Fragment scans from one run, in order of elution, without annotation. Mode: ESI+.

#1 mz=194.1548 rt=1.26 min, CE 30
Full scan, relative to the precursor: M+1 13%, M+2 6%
strong (>30%): 194.155
medium (5-30%): 135.045
weak (<5%): 98.060

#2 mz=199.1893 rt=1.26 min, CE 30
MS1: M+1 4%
strong (>30%): 199.189
weak (<5%): 74.097 83.086

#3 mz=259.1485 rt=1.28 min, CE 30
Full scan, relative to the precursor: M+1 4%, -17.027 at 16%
strong (>30%): 173.133
medium (5-30%): 84.021

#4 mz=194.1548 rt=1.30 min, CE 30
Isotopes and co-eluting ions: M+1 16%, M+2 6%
strong (>30%): 194.155
medium (5-30%): 135.045
weak (<5%): 98.060

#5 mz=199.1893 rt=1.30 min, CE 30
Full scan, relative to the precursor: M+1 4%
strong (>30%): 199.189
weak (<5%): 74.097

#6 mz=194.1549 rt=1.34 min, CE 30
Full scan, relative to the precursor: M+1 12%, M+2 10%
strong (>30%): 194.155
medium (5-30%): 135.045
weak (<5%): 98.060

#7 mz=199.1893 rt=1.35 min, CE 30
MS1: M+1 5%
strong (>30%): 199.189
weak (<5%): 74.097

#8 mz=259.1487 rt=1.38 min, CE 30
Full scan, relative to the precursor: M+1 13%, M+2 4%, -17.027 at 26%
strong (>30%): 97.360 99.989 202.538 211.991

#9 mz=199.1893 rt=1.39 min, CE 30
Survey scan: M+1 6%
strong (>30%): 199.189
weak (<5%): 74.097 83.086 100.076

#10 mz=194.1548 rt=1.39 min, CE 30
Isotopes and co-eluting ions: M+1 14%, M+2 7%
strong (>30%): 194.155
medium (5-30%): 135.044
weak (<5%): 98.060

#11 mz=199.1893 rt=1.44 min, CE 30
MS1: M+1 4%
strong (>30%): 199.189
weak (<5%): 74.097 100.076

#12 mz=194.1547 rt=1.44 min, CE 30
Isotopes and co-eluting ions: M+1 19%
strong (>30%): 194.155
medium (5-30%): 135.045
weak (<5%): 98.060

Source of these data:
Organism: Homo sapiens
MS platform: Thermo Q Exactive Plus Orbitrap
Run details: material: jejunum lumen supernatant; method: CSH, positive mode; time: time point 9; factor: Time point 9
Title: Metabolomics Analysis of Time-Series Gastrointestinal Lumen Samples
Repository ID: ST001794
